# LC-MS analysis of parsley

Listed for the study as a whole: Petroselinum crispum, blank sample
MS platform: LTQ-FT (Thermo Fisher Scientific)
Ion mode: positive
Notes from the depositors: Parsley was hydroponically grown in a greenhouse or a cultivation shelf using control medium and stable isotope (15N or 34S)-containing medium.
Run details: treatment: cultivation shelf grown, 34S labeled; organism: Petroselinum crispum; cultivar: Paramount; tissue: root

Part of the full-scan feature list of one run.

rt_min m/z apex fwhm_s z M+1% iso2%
91.09 640.5553 1.3e4 35 - - -
91.16 826.4116 9.1e4 26 1 44 -
91.16 737.4362 5.5e4 25 1 44 -
91.16 295.2264 2.9e4 19 - - -
91.16 277.2157 2.3e4 19 - - -
91.24 779.4483 5.0e4 20 1 37 -
91.24 856.4149 2.0e4 26 - - -
91.24 1124.1079 2.0e4 35 - - -
91.24 688.4926 1.7e4 46 - - -
91.24 458.3834 1.4e4 21 - - -
91.33 651.4727 5.7e4 30 1 49 -
91.43 619.4049 6.2e4 21 - - -
91.43 705.5264 1.3e4 100 - - -
91.51 808.4179 6.9e4 30 1 54 -
91.59 684.2063 1.3e4 36 - - -
91.66 765.5177 1.8e4 50 - - -
91.76 761.4345 6.3e4 29 - - -
91.84 635.4434 8.0e4 29 1 50 -
91.84 282.2792 7.5e4 38 - - -
91.84 300.2893 2.2e4 20 - - -
91.92 243.1743 1.4e4 30 - - -
91.99 441.2630 3.1e4 18 - - -
91.99 770.4096 2.6e4 25 - - -
92.07 343.2659 1.7e4 174 - - -
92.07 330.2424 1.5e4 19 - - -
92.07 654.5331 1.3e4 59 - - -
92.07 557.3097 1.2e4 23 - - -
92.14 500.3941 3.9e4 34 1 36 -
92.14 536.3799 2.3e4 28 - - -
92.26 562.0720 1.6e4 59 - - -
92.31 505.2225 3.9e4 18 - - -
92.31 522.2489 2.9e4 18 - - -
92.31 543.1776 2.8e4 18 - - -
92.31 487.2979 2.0e4 74 - - -
92.31 536.2659 1.9e4 18 - - -
92.31 576.5045 1.6e4 139 - - -
92.36 747.0900 2.1e4 91 - - -
92.36 666.6009 2.0e4 70 - - -
92.36 332.2217 1.9e4 29 - - -
92.42 603.4157 3.5e4 32 - - -
